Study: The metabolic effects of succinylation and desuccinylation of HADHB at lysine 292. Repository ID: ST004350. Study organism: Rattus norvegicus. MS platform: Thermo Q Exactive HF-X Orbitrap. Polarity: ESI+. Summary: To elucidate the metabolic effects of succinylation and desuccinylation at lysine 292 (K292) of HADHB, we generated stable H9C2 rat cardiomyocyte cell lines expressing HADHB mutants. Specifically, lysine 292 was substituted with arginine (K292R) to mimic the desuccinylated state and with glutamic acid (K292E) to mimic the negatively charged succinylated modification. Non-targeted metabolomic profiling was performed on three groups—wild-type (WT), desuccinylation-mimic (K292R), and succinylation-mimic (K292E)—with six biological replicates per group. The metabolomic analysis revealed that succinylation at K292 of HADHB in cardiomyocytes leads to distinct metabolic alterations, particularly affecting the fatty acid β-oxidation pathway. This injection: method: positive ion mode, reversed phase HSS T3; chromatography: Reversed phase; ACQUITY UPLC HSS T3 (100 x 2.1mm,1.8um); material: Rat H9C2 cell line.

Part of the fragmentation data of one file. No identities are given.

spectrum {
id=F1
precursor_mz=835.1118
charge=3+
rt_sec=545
        Mass     I(rel) %
    173.1285          100
    186.0870           76
    186.1248           97
    195.0884           59
    197.1280           92
    201.1243           60
    225.0978           45
    231.1250           65
    235.1181          100
    237.1354           67
    240.1347           65
    249.0989           51
    254.1504           42
    257.1375           42
    274.1252           44
    285.1312           45
    324.1483           47
    444.2292           50
}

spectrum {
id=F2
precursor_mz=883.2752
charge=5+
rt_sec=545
        Mass     I(rel) %
    324.1456           74
    342.1608           86
    355.2003           62
    444.2299           89
    543.2928           65
    608.3229           74
    760.3887           68
    761.3801           67
   1066.6410           68
   1181.6011           75
   1192.5775          100
   1203.6180           64
   1213.8132           79
   1264.1273           71
   1353.5242           67
   1379.6628           69
   1445.1711           67
   3701.0857           66
}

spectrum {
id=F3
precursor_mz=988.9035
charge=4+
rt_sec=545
        Mass     I(rel) %
    301.0274          100
    360.6742           45
   1277.1090           49
   2319.1191           49
}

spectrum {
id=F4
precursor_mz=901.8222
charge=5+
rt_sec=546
        Mass     I(rel) %
    409.5453           82
    783.8550           83
   1048.0402           91
   1182.9977          100
   1238.6573           93
}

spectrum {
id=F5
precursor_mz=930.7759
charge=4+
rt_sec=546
        Mass     I(rel) %
    301.0386          100
    703.5732           32
   1121.8351           29
   1130.0684           32
   1414.3562           31
   1515.5856           31
   1753.7490           38
   2016.1575           34
}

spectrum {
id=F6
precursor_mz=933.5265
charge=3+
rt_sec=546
        Mass     I(rel) %
    195.0884           49
    197.1281          100
    201.1228           42
    218.1145           33
    225.0971           36
    231.1250           69
    235.1187           93
    237.1369           49
    240.1350           54
    249.0993           54
    254.1514           46
    267.1090           34
    273.1181           33
    274.1238           43
    285.1308           49
    324.1477           45
    342.1516           48
    444.2299           42
}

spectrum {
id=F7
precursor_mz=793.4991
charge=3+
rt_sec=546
        Mass     I(rel) %
    166.0623           41
    169.0612           48
    169.1334           80
    171.1138           46
    173.1279          100
    186.0867           64
    186.1238           82
    195.0884           48
    197.1272           57
    201.1251           42
    226.1193           53
    231.1250           48
    235.1176           62
    237.1354           43
    240.1336           55
    249.0990           39
    254.1505           37
    285.1344           37
}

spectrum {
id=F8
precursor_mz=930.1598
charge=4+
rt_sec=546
        Mass     I(rel) %
    301.0330          100
    301.8477           25
    456.9921           24
    858.4807           31
   1090.4810           29
   2466.2849           29
}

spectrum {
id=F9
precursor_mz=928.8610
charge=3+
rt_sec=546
        Mass     I(rel) %
    195.1118           64
    275.6946           50
    301.0162          100
    301.0498           91
    371.6775           54
    514.2383           67
    820.9805           62
   1226.4865           66
   2137.6138           58
   2158.8843           65
   2220.4739           64
}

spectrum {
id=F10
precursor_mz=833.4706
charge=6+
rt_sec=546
        Mass     I(rel) %
    414.3109           70
    504.2706           76
   1006.8624           90
   2262.2781           73
   4577.7402          100
}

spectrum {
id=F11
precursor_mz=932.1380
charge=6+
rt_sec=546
        Mass     I(rel) %
    426.2126           55
    444.2299           94
    543.2928           46
    608.3068           46
    608.8224           45
    706.8501           59
    731.3768           45
    745.3762           64
    755.8845           51
    756.1300           87
    756.3979          100
    756.6436           46
    812.4119           39
    858.4536           47
   1007.5143           42
   1076.0898           43
   1319.7438           39
   1368.6714           43
}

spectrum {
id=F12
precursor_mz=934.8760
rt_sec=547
        Mass     I(rel) %
    406.1852           86
    426.2031           96
    621.0334           80
    707.3547          100
    851.1029          100
    865.6265           92
    898.4654           96
    912.2386           93
}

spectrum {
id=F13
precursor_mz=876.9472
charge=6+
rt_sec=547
        Mass     I(rel) %
    394.5679          100
    482.6145           87
    692.8000           84
    812.9093           94
}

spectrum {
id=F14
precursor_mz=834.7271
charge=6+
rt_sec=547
        Mass     I(rel) %
    358.1725           63
    372.1857           40
    373.1898           66
    426.2220           44
    444.2276           95
    608.3184          100
    646.3016           37
    698.3337           36
    707.3547           60
    745.3762           49
    747.3681           39
    755.8845           39
    756.1299           71
    796.3954           40
    813.4071           40
    858.4536           55
    924.4271           37
   1140.5398           41
}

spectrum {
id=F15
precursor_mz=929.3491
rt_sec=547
        Mass     I(rel) %
    454.0385          100
}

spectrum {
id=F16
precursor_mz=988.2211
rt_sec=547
        Mass     I(rel) %
    697.2059           72
    801.9494          100
    912.9489           73
    952.0349           65
}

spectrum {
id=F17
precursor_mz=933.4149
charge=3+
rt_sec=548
        Mass     I(rel) %
    195.0884           50
    197.1280           90
    201.1251           40
    209.1406           38
    218.1145           41
    231.1240           72
    235.1182          100
    237.1355           48
    240.1351           44
    249.0948           40
    254.1505           40
    274.1238           60
    283.1396           32
    301.0218           33
    324.1456           61
    342.1608           42
    426.2125           54
    444.2299           42
}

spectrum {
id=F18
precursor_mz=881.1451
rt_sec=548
        Mass     I(rel) %
    426.2126           47
    444.2299           87
    471.2553           42
    520.2620           55
    543.2928           50
    608.3067           62
    724.3571           42
    731.6317           54
    745.3762           78
    748.3561           59
    755.8845           87
    756.3755          100
    756.6436           47
    781.4105           42
    785.3885           42
    797.3856           47
    813.4071           40
    858.4536           46
}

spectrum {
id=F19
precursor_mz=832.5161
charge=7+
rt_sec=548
        Mass     I(rel) %
    581.8541           82
   1428.0447          100
   3072.8535           96
}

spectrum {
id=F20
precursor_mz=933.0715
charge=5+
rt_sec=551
        Mass     I(rel) %
    337.1878           67
    342.1608           92
    358.1725           66
    373.1898           57
    411.8056           59
    583.2729           70
    599.6862           62
    632.3163           71
    637.3128           64
    745.3762           76
    756.1300          100
    785.3885           88
    790.3979           82
   1029.4958           76
   1189.2246           83
   1367.5306           80
   1446.6467           91
   2267.2534           73
}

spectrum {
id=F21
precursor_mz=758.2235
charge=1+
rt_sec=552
        Mass     I(rel) %
     73.0475           72
     86.0970           21
     91.0578          100
    136.0622           29
    149.0456           42
    167.0549           57
    184.0732           22
    221.0873           14
    225.0427           32
    239.0957           20
    281.0490           20
    283.0321           17
    285.0103           14
    299.0620           79
    301.0161           19
    301.0553           22
    344.9772           35
    359.0252           48
}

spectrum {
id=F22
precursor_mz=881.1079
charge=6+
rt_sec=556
        Mass     I(rel) %
    373.1821           66
    426.2126           74
    444.2199           64
    608.3068           79
    608.8224           82
    631.6000           66
    756.3979          100
   1301.7111           78
   1591.2744           79
   2237.1919           75
}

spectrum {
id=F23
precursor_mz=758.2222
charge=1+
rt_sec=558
        Mass     I(rel) %
     73.0473          100
     91.0576           99
    136.0622           18
    149.0456           48
    167.0546           66
    184.0732           29
    221.0838           19
    225.0427           35
    239.0957           19
    281.0541           20
    283.0321           16
    285.0103           14
    299.0637           96
    301.0273           43
    341.0153           16
    344.9772           32
    355.0709           17
    359.0325           34
}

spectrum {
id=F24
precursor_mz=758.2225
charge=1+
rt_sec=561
        Mass     I(rel) %
     70.0657           18
     73.0476          100
     91.0582           90
    130.0407           15
    136.0622           43
    149.0436           42
    167.0549           67
    225.0427           45
    239.0957           23
    281.0490           20
    283.0270           19
    285.0103           19
    299.0647           93
    301.0497           34
    344.9772           35
    350.0749           15
    359.0252           50
    595.2492           15
}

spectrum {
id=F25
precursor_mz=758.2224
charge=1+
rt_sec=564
        Mass     I(rel) %
     73.0473           96
     84.0428           14
     91.0576           73
    136.0622           43
    149.0436           41
    167.0560           63
    184.0732           23
    225.0427           33
    239.0918           26
    281.0490           21
    285.0104           19
    299.0639          100
    301.0385           37
    344.9772           26
    347.8078           15
    355.0709           16
    359.0325           32
    655.5718           16
}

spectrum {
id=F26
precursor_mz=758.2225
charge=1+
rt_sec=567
        Mass     I(rel) %
     63.0132           13
     73.0475           77
     91.0580           70
    136.0622           23
    149.0456           43
    167.0568           54
    184.0732           19
    221.0838           15
    225.0427           38
    239.0957           22
    258.9676           15
    281.0541           16
    299.0638          100
    301.0105           21
    301.0553           35
    330.1414           15
    344.9772           29
    359.0252           35
}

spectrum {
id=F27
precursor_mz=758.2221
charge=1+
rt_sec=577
        Mass     I(rel) %
     73.0475           90
     91.0579           88
    136.0622           18
    149.0456           43
    167.0568           46
    184.0732           24
    187.9704           15
    225.0427           45
    239.0957           26
    281.0490           25
    284.2166           15
    285.0103           30
    299.0628          100
    301.0329           57
    304.2943           17
    344.9772           35
    359.0252           47
    386.6944           16
}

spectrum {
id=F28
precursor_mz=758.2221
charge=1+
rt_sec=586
        Mass     I(rel) %
     56.9794           14
     73.0474           96
     91.0578           87
    149.0456           52
    165.0766           17
    167.0545           49
    184.0732           19
    224.7386           17
    225.0427           37
    239.0957           18
    281.0490           26
    285.0052           19
    299.0632          100
    301.0497           35
    344.9772           27
    359.0252           44
    404.0579           17
}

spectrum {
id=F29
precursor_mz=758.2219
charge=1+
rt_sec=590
        Mass     I(rel) %
     73.0475           84
     91.0579           78
    136.0622           49
    147.1380           23
    149.0436           54
    160.1857           22
    167.0545           52
    184.0732           31
    225.0427           56
    236.0649           22
    239.0957           31
    246.1375           20
    281.0490           31
    285.0104           23
    299.0632          100
    301.0273           69
    344.9772           39
    359.0325           36
}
